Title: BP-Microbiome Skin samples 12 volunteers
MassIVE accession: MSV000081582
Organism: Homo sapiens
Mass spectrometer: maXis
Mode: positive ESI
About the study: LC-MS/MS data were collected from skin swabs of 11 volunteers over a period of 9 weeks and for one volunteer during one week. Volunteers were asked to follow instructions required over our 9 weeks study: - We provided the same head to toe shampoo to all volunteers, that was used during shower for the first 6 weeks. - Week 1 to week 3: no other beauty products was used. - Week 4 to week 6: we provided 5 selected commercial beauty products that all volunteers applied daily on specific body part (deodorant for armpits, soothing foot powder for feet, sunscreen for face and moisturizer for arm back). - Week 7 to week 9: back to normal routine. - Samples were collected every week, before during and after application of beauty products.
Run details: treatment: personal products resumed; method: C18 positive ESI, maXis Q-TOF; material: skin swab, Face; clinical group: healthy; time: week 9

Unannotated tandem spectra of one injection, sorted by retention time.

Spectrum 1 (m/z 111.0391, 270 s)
strong (>30%): 88.024 87.004 91.030 99.018 106.034 109.038 79.017 102.030 89.917
medium (5-30%): 74.977 101.048 97.028

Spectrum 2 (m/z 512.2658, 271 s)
strong (>30%): 153.088 293.220 97.109 249.192 460.310 121.101 117.090 510.305 493.264 494.359 281.177 392.252 137.133 151.080 156.079 273.149 298.211 477.193

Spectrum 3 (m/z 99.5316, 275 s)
strong (>30%): 97.028 96.011 88.026 97.007

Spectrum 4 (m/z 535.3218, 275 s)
strong (>30%): 533.363 333.172 395.191 163.110 139.004 167.074 165.122 177.084 381.188 371.686 487.299 181.053 250.181 303.154 533.450 501.243 504.291 279.048

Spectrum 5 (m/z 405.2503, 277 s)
strong (>30%): 95.086 99.082 336.249 155.104 320.725 387.240 139.054 181.120 108.901 133.099 369.239 245.179 251.091 125.093 227.125 180.110 325.202 171.098

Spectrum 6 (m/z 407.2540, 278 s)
strong (>30%): 219.176 387.237 321.182 173.117 342.129 139.050 387.124 112.075 383.222 245.137 199.151 167.077 389.203 388.234 140.049 388.290 227.128 189.131

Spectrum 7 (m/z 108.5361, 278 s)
strong (>30%): 98.510
medium (5-30%): 87.004 99.529

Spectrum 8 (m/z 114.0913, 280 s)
strong (>30%): 114.090
medium (5-30%): 105.938

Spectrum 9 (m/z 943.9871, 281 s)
strong (>30%): 943.981 328.356 311.118 302.269 476.204 585.261 697.450 132.055 405.248 519.257 735.395 940.836 391.194 601.361 523.251 469.241 690.224 939.568

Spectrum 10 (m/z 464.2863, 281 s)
strong (>30%): 431.252 298.139 297.131 279.117 448.251 203.132 245.131 404.820 311.230 410.226 387.264 223.155 314.243 413.267 429.230 436.195 335.178 140.070

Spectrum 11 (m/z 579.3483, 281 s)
strong (>30%): 579.348 577.337 505.327 299.094 295.232 577.294 129.052 155.108 262.143 227.125 246.157 320.857 349.159 305.172 363.238 223.173 293.179 515.315

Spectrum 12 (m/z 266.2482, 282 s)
strong (>30%): 266.248 83.048 249.123 209.117
medium (5-30%): 232.289 233.102 249.204 93.058 234.217 96.042 133.062 94.063 231.009
weak (<5%): 235.173

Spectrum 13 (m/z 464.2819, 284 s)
strong (>30%): 245.134 149.058 133.065 237.072 245.157 147.080 269.106 227.135 153.090 221.105 222.111 259.154 173.081 211.134 447.176 411.148 135.076 299.115

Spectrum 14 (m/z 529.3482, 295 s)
strong (>30%): 529.345 199.109 476.321 231.175 193.063 509.402 165.122 229.161 153.085 155.101 431.314 477.415 373.221 475.301 237.162 311.023 227.167 278.215

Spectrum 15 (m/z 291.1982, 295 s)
strong (>30%): 273.192 264.211 275.899 206.081 167.105 199.112 151.109 213.132 146.998 124.108 209.200 246.120 246.188 273.132 111.123 147.121 243.243
medium (5-30%): 245.145

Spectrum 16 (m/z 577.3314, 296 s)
strong (>30%): 179.113 577.338 102.068 353.204 376.751 557.339 341.243 370.178 144.111 541.363 416.243 177.097 291.164 435.224 560.177 143.108 187.118 233.152

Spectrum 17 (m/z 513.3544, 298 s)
strong (>30%): 125.093 513.349 163.156 477.293 270.173 139.124 163.059 316.280 495.299 493.277 499.313 95.084 247.926 165.094 255.155 497.218 356.139 309.193

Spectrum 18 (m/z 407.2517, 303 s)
strong (>30%): 407.248 121.040 371.211 389.250
medium (5-30%): 123.148 373.251 400.747 101.055 109.069 401.133 203.101 197.153 291.147 191.107 151.100 189.125 189.027 353.256

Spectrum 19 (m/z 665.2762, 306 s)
strong (>30%): 665.279 209.120 629.374
medium (5-30%): 423.264 396.659 283.157 145.028 217.106 597.477 358.164 173.086 435.224 249.117 233.096 219.076 362.163 438.224 427.093

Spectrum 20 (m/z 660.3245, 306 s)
strong (>30%): 433.198 660.320 149.058 111.083 134.998 435.234 375.217 481.275 270.108 434.206 420.251 333.201 435.179 468.290 155.068 389.168 522.206 107.085

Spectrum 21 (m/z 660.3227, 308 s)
strong (>30%): 433.211 267.132 243.123 568.939 212.178 283.154 203.140 486.168 405.220 641.264 89.065 155.069 149.062 387.237 509.178 366.142 538.365 301.209

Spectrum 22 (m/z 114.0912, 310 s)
strong (>30%): 114.092
medium (5-30%): 113.097 113.019

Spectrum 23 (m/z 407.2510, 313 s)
strong (>30%): 407.254 389.244 194.075 163.111 123.082 231.018 107.089 121.042 279.161 299.252 338.871 173.135 359.075 349.165 378.930 97.064 289.166 317.122

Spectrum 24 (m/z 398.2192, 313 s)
strong (>30%): 149.056 304.134 339.201 262.936 121.064 236.174 150.068 215.128 219.181 267.159 149.095 300.161 169.087 195.121 228.106 337.165 133.104 171.096

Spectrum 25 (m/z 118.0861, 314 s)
strong (>30%): 118.088 106.540
medium (5-30%): 99.044 113.964

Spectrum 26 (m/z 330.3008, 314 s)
strong (>30%): 294.282 149.060 295.285 95.086 157.128 211.076 276.262 277.214 123.122 264.262 227.209
medium (5-30%): 287.270 255.276 265.272 285.040 292.256 237.223 293.213

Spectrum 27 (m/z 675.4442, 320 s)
strong (>30%): 255.136 387.233 621.410 392.165 189.109 208.103 657.540 584.843 244.140 658.771 185.090 379.189 267.192 421.303 637.383 273.171 177.090 553.235

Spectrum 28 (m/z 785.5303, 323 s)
strong (>30%): 437.194 268.264
medium (5-30%): 371.326 438.193 393.310 437.250 269.265 372.329 439.195 783.463 250.150 205.129 325.198 693.340 615.270 753.401 366.347 531.216

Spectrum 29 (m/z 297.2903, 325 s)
strong (>30%): 297.290
medium (5-30%): 81.071 99.079 201.162 107.089 254.251 279.230 256.261 129.055 117.055 191.143 266.997 141.129 253.263 279.277 113.097 295.215 278.221

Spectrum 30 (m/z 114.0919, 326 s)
strong (>30%): 114.091
weak (<5%): 108.064

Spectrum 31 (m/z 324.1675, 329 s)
strong (>30%): 147.085 324.166 133.067 134.084 187.077 214.093 266.130 164.142 159.085 175.074 235.151 187.105 191.104 235.069 243.169 244.118 153.090 177.089

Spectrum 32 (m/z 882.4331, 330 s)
strong (>30%): 865.405 882.422 880.403 353.308 389.179 261.163 335.305 693.387 313.148 217.110 373.685 511.306 326.112 181.050 173.117 197.055 417.070 541.237

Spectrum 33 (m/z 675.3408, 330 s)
strong (>30%): 173.081 434.211 217.110 155.069 657.818 433.207 102.064 620.411 199.098 121.105 389.181 75.979 218.114 466.235 672.045 305.166 660.299 292.951

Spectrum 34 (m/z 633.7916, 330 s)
strong (>30%): 217.104 516.719 273.151 449.725 477.238 149.095 218.114 231.139 209.200 530.240 486.224 325.237 140.070 207.129 580.792 324.166 171.103 101.060

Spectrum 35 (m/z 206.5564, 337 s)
strong (>30%): 105.033 195.054 160.992 107.035 204.039 197.011
medium (5-30%): 185.964 118.886

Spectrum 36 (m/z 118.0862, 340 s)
strong (>30%): 118.086
medium (5-30%): 117.053 116.965
weak (<5%): 118.029 118.146

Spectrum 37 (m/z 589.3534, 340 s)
strong (>30%): 289.144 556.354 553.371 184.118 95.047 239.162 245.185 279.283 321.216 337.099 409.304 421.279 167.110 183.097 322.272 269.145 502.026 553.184

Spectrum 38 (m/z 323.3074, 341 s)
strong (>30%): 323.303 308.190
medium (5-30%): 97.099 306.218 311.111 135.062 179.177 305.248 129.021 191.104 222.846 215.935 307.186 149.100 318.958
weak (<5%): 275.756

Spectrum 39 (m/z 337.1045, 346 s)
strong (>30%): 246.238 335.192 164.930 151.114 274.194 88.079 177.126 268.210 126.131 300.264 130.064 257.108 301.243 179.031 242.989 335.216 314.828 279.187

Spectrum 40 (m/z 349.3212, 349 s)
strong (>30%): 349.322
medium (5-30%): 207.181 347.303 231.048 287.047 208.189 251.207 285.211 305.307 310.232 211.174 333.150 99.081 141.100 175.111 331.248 219.211 291.241

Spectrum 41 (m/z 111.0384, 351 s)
strong (>30%): 88.023 99.012 97.026

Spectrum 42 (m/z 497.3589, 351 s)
strong (>30%): 497.355 197.106 461.312 495.285 400.739 293.169 351.018 140.063 237.156 225.182 448.828 329.196 149.129 273.184 125.102 367.189 219.052 155.109

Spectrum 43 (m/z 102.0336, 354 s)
strong (>30%): 88.023 97.029 79.016
medium (5-30%): 100.034 97.990 100.091 88.062

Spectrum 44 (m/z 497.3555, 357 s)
strong (>30%): 497.357
medium (5-30%): 211.134 459.316 129.093 243.150 465.300 183.167 227.173 175.105 315.199 479.363 198.215 328.169 495.268 467.069 168.065 208.132 247.113

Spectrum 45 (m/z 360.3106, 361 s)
strong (>30%): 360.311 104.073
medium (5-30%): 122.081 163.074 113.100 342.294 321.206 138.134 105.033 172.098 332.153 342.243 167.141 341.217 307.186 327.262 332.247 315.181

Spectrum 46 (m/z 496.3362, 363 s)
strong (>30%): 184.072 104.109 459.307 105.113 144.072 165.099 307.193 173.127 149.098 154.093 478.338 258.107 301.157 333.724 355.160 117.055 211.111 293.210

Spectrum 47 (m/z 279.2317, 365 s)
strong (>30%): 233.132 279.228 149.028 111.120 124.123 193.104 191.074 143.027 90.973 127.113 277.221 183.137 244.215 153.083 220.216 151.170 263.239 95.084

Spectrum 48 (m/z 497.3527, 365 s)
strong (>30%): 497.350 184.071 495.318 127.153 190.121
medium (5-30%): 171.111 238.219 104.127 85.066 111.044 209.073 181.103 109.067 478.327 177.110 329.239 157.101 412.802

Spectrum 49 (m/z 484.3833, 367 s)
strong (>30%): 467.353 89.057 133.088 484.386 261.185 327.201 468.363 469.004
medium (5-30%): 177.111 481.349 127.082 149.054 199.123 337.168 463.338 327.151 347.125 265.158

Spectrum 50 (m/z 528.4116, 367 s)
strong (>30%): 528.412 177.115 511.398 512.391 133.082
medium (5-30%): 526.252 118.094 371.228 322.133 369.237 221.137 141.160 371.161 484.057 283.174 280.191 303.081 95.084

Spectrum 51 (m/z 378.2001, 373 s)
strong (>30%): 297.238 298.241
medium (5-30%): 250.096 281.157 279.237 359.286 183.102 364.322 227.074 299.252 325.269 170.034 268.044 335.200 235.136 337.095 297.148 248.245

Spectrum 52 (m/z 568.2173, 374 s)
strong (>30%): 149.059 565.330
medium (5-30%): 341.103 193.083 219.220 105.035 341.147 149.085 125.035 106.036 560.318 133.103 203.180 297.237 566.244 162.091 163.072 133.085

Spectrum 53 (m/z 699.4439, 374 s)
strong (>30%): 699.444 89.065 153.093 237.128 257.153 304.877 679.478 336.311 363.223 212.097 697.487 309.213 696.437 697.389
medium (5-30%): 169.107 351.338 179.108 305.158

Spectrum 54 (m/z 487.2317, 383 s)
strong (>30%): 407.337 487.234 133.082 200.092
medium (5-30%): 368.294 90.081 239.146 89.076 119.049 413.097 107.085 111.113 423.730 423.256 97.099 201.145 125.102 485.212

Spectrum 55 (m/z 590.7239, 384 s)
strong (>30%): 89.061 133.088 512.416 424.299 247.205 588.545 409.686 131.070 224.151 311.202 418.281 585.049 323.190 266.143 177.110 217.035 167.105 170.195

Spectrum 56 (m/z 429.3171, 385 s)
strong (>30%): 202.136 207.129 310.284 264.104 106.077 170.117 243.160 271.200 411.277 145.100 333.208 415.712 184.142 187.148 285.178 347.218 407.240 341.309

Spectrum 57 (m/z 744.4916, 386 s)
strong (>30%): 744.490 133.087 735.980 177.114 102.066 165.090 469.357 187.156 111.071 217.085 737.481 590.365 736.963 189.117 207.135 221.134 741.213 149.098

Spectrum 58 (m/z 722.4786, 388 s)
strong (>30%): 133.085 722.476 716.446 220.906 714.969 124.082 207.141 363.215 247.199 540.359 460.258 176.101 148.085 121.069 179.071 239.122 716.936 146.096

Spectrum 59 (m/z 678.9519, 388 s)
strong (>30%): 678.942 669.941 124.079 600.464 619.308 309.231 349.191 233.068 383.296 677.390 177.116
medium (5-30%): 279.230 260.941 375.274 377.890 323.107 153.115 211.139

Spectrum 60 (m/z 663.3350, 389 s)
strong (>30%): 663.336
medium (5-30%): 543.385 563.408
weak (<5%): 562.398 583.374 598.371 186.241 393.304 237.089 265.100 465.253 544.382 208.052 559.410 661.349 177.112 265.155 625.053

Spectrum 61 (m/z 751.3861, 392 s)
strong (>30%): 751.388
medium (5-30%): 631.441 133.085 84.090 181.141 747.477 650.452 651.452 264.156 651.519 671.513 706.492 733.090 465.249 748.379 287.172 353.249 411.064

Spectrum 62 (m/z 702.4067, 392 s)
strong (>30%): 605.423
medium (5-30%): 606.429 605.505 607.429 177.114 451.325 324.009 681.452 691.944 692.441 145.129 247.206 268.972 483.318 600.591 490.349 213.129 277.178

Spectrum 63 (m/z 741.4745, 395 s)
strong (>30%): 644.489 459.286 645.510 133.092 145.055
medium (5-30%): 409.718 423.149 169.198 101.058 387.213 257.245 381.201 189.111 403.194 278.705 517.290 627.495 229.151

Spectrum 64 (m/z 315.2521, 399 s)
strong (>30%): 205.197 223.205 111.090 121.111 81.069 93.067 279.237 149.053 185.160 175.150 221.214 135.115 241.211 297.245 95.085 109.096 179.182 103.040

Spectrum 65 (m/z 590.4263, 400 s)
strong (>30%): 590.432 291.232
medium (5-30%): 407.213 587.411 177.114 573.393 165.099 207.098 315.177 105.031 247.951 149.056 575.382 100.936 288.086 337.230 504.822 588.389

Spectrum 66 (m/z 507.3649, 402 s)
strong (>30%): 414.768 498.849 177.107 133.085 499.345 505.309 397.244 232.146 295.697 111.119 503.305 124.080 393.261 498.487 89.060 134.087 406.261 327.280

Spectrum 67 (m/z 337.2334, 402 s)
strong (>30%): 337.230 151.101 325.183 207.144 319.192 284.205 291.123 319.231 302.168

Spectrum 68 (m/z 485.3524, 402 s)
strong (>30%): 476.844 102.066 123.117 477.346 384.228 265.166 177.116 89.061 171.101 85.099 178.117 213.219 155.099 468.337 221.145 395.724 166.091 177.076

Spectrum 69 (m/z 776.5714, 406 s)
strong (>30%): 776.572
medium (5-30%): 133.086 759.549 760.554 89.059 265.168 774.578 177.113 233.177 161.118 213.226
weak (<5%): 283.173 764.915 510.246 517.325 241.164 117.090 170.200

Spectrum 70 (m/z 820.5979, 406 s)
strong (>30%): 820.599
medium (5-30%): 803.561 89.059 221.140 133.087 136.106 233.150 309.182 125.133 111.134 593.296 599.364 780.987 134.088 212.071 271.204 743.927 177.110

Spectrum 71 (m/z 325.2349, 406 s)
strong (>30%): 325.231 306.261 284.157 289.217 267.221 113.055 122.065 165.129 145.009 107.046 107.085 196.155
medium (5-30%): 307.179 133.085 300.095 307.908 279.865 95.082

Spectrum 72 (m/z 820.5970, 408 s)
strong (>30%): 820.593 177.116 803.587 379.205 676.392 776.443 613.605
medium (5-30%): 169.195 127.147 175.096 277.264 327.198 171.109 441.142 595.264 221.146 215.078 189.125

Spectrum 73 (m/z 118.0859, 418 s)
strong (>30%): 118.085
medium (5-30%): 116.503

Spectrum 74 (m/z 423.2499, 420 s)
strong (>30%): 180.988 367.193 293.117 349.174 329.211 178.114 147.068 406.354 269.217 101.066
medium (5-30%): 104.060 406.229 152.991 133.081 161.135 183.212 163.145 80.056
